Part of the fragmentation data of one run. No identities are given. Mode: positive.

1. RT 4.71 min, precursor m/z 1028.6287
509.186 5
565.245 7
621.311 100
638.337 37
1028.618 12

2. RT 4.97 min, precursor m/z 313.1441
91.056 77
121.029 5
149.023 100
205.086 28
239.066 7

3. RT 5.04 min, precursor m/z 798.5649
184.072 21
391.280 5
780.549 75
798.564 100

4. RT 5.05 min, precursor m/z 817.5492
163.110 7
219.174 11
470.229 4
576.269 22
632.332 30
670.383 3
688.392 65
744.457 18
800.517 5
817.540 100

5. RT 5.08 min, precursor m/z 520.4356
88.078 4
88.113 75
102.129 4
503.322 10
520.433 100

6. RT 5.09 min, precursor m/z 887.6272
88.113 31
184.075 8
267.198 8
368.261 9
393.340 9
455.316 100
517.350 19
517.387 8
825.484 22
827.470 7
838.419 7
851.460 10

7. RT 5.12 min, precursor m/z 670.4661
119.086 15
135.082 5
239.232 12
367.279 5
385.297 21
501.357 15
519.366 44
635.471 4
653.460 100
670.474 82

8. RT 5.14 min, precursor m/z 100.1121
53.047 4
55.057 99
83.087 89
100.115 100

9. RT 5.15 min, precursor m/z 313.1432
91.055 70
149.023 100
170.120 5
205.085 35
239.065 10
271.179 5
313.146 53

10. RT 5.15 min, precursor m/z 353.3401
59.062 46
69.072 66
88.113 9
88.118 28
121.100 33
127.091 33
236.202 30
252.133 47
270.134 81
270.141 32
280.087 17
285.281 100
293.185 51
336.268 54
336.300 36

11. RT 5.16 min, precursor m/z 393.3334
57.072 2
109.096 3
149.023 41
150.025 47
150.916 3
151.028 30
167.035 7
168.036 6
169.036 9
184.072 2
207.109 2
280.161 3
281.157 3
310.165 5
393.328 100

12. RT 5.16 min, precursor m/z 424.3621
89.062 9
133.084 13
177.114 4
239.150 91
325.288 9
407.338 33
407.391 4
424.363 100

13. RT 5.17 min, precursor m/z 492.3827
59.063 11
100.114 12
101.116 9
102.128 78
236.236 7
251.048 14
307.112 20
363.173 74
409.207 4
419.237 43
460.373 4
475.300 100

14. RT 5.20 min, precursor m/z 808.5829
184.073 11
514.456 4
567.458 1
623.501 5
625.526 4
638.450 5
649.521 2
695.008 2
697.521 7
749.455 1
749.488 2
749.511 4
749.546 1
777.457 1
777.489 1
788.076 1
790.569 21
808.581 100

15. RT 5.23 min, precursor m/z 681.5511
468.472 3
474.465 1
492.483 2
498.486 16
621.319 2
622.478 29
664.451 2
681.553 100

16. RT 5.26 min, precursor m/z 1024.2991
184.072 13
446.395 4
514.445 9
638.453 15
639.453 4
675.542 61
676.541 28
676.565 9
687.025 4
697.526 52
698.514 5
698.536 15
840.986 4
902.434 4
962.513 3
964.378 12
1024.307 100

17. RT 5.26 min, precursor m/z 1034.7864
638.455 17
644.330 6
697.524 100
698.527 10
698.548 4
1034.796 65

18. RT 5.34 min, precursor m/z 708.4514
88.114 10
259.206 1
501.483 1
519.494 1
524.503 1
525.501 3
621.345 13
648.495 1
649.496 9
655.406 1
701.539 2
708.451 100

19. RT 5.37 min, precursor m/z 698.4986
119.085 37
385.294 11
515.464 53
519.375 6
638.433 5
638.451 7
639.457 90
653.438 100

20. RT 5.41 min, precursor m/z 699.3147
119.085 11
184.073 24
253.128 7
514.451 23
515.457 10
516.464 48
516.485 41
579.523 7
601.488 11
639.155 7
639.165 20
639.451 22
640.464 100
654.441 26
675.533 15
697.529 30

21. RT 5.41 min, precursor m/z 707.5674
494.490 2
500.489 2
518.488 2
524.501 17
648.492 26
707.563 100

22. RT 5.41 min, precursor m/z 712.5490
59.063 6
184.072 41
540.476 24
653.468 7
664.466 37
700.491 6
701.557 100
702.567 15

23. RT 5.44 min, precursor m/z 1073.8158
540.468 5
664.469 13
723.541 100
724.546 5
1073.818 67

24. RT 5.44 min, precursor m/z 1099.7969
540.471 6
653.489 4
664.466 4
723.536 55
723.574 3
724.510 5
724.551 9
725.551 5
1068.689 6
1099.798 100

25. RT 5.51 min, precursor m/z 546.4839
83.087 4
100.113 100
487.258 9
487.274 18
529.371 5
529.410 10

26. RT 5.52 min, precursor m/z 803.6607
184.073 6
219.174 100
220.177 78
221.180 20
786.530 34
803.656 14

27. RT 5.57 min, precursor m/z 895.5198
111.057 1
111.093 4
184.084 1
283.017 7
449.355 2
518.482 1
536.487 2
613.530 1
635.500 24
780.553 12
797.560 7
808.564 10
808.601 2
835.463 3
835.545 3
878.574 4
878.627 10
895.528 100

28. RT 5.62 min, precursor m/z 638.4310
88.113 25
223.050 4
335.174 5
509.184 19
565.242 15
621.308 78
638.432 100

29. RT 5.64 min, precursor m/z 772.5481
184.072 12
496.349 1
529.476 1
653.476 3
689.562 1
711.528 1
711.542 1
712.545 17
742.546 1
749.551 1
772.548 100

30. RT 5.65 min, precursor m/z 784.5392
184.073 79
185.076 6
186.074 7
219.174 100
526.306 5
601.504 6
625.523 7
643.456 6
724.543 11
725.444 5
725.523 5
766.571 70
767.535 5
782.043 5

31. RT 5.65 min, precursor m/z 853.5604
184.075 28
451.316 9
625.518 10
635.375 5
734.404 6
754.521 21
754.556 13
766.541 5
780.558 26
793.426 4
793.486 18
793.533 7
794.450 7
835.599 100

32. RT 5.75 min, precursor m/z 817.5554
179.107 5
184.074 15
219.174 25
688.395 6
730.537 93
744.464 8
817.544 100

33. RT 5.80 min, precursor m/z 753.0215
146.979 16
184.072 46
547.472 18
548.478 23
569.452 61
570.456 94
693.443 94
694.449 100
703.587 13
725.549 31
727.569 7
753.017 20

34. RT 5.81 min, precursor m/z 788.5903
184.073 19
730.536 100
788.588 66

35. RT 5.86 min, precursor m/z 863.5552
264.269 16
265.272 10
503.501 10
520.509 25
521.512 67
538.519 4
539.522 12
603.534 9
683.563 4
845.617 100

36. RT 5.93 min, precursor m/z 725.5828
542.490 58
666.483 100

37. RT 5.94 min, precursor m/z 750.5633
184.073 18
609.491 21
703.575 9
704.588 1
732.554 1
750.558 100

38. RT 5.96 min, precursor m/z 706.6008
184.073 100
185.076 50
186.078 39
187.081 6
688.574 5

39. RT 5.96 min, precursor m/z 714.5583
184.072 38
542.486 19
573.486 40
666.482 31
703.573 100
704.575 14

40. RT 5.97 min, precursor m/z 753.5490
184.072 92
185.074 10
524.311 7
542.486 17
543.482 5
543.503 5
570.448 9
612.543 5
619.481 12
620.468 16
666.488 27
667.492 21
694.442 10
703.571 50
704.570 48
704.614 6
722.524 4
723.555 10
725.560 100
726.559 86
727.548 11
735.579 6
743.454 18
744.452 4
744.473 9

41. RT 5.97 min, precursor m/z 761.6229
184.073 22
703.573 100

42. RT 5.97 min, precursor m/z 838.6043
184.074 11
780.552 100
838.608 25

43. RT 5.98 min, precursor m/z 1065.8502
184.072 14
666.477 13
703.573 100
704.580 11
725.554 66
726.551 7
1065.837 81

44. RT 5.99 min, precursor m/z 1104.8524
184.071 21
666.487 15
667.478 5
703.548 12
703.577 55
704.576 32
704.610 5
705.588 6
725.550 100
726.526 10
726.560 49
727.553 8
727.602 4
778.547 6
779.537 4
780.557 9
802.528 14

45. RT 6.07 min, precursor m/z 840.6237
184.073 11
782.569 100
840.620 22

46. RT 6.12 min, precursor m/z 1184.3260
184.070 10
502.328 5
728.510 10
744.528 9
744.549 7
745.485 8
745.536 9
751.570 21
756.545 6
756.570 6
769.540 4
778.538 13
779.529 13
780.559 11
781.563 11
782.570 79
783.571 27
784.579 13
803.547 8
804.552 100
805.529 7
805.560 26
806.532 7
806.571 18
807.564 12
1152.822 7
1153.311 14
1184.317 94

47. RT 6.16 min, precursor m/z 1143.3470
184.072 3
568.514 2
666.485 2
692.476 2
692.505 4
693.504 4
723.565 2
725.556 12
726.555 9
727.576 9
728.522 6
728.571 3
729.589 20
730.591 2
751.573 35
752.573 29
753.576 8
767.533 3
769.474 2
778.515 4
782.569 3
804.552 8
805.552 5
806.571 3
828.557 9
829.561 5
1112.351 2
1143.343 100

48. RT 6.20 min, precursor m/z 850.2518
147.069 6
184.071 75
221.086 5
223.063 8
267.002 8
281.049 22
297.086 9
341.014 17
355.068 94
371.099 72
429.082 34
445.114 22
503.105 23
577.123 7
732.542 6
733.555 7
733.577 6
792.549 18
792.575 6
798.535 32
806.532 24
806.568 100
807.556 9
815.194 7
815.210 20
815.237 7
832.578 4
833.519 18

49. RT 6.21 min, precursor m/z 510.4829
184.074 6
236.239 61
252.270 7
254.243 7
264.269 28
462.472 4
474.460 5
492.478 100
493.494 4

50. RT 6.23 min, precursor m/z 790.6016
184.073 36
649.520 11
732.554 100
756.551 6
757.557 5

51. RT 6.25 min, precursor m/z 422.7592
367.194 100
419.259 7
422.762 40

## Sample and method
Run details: method: positive mode; run type: pooled QC
Project: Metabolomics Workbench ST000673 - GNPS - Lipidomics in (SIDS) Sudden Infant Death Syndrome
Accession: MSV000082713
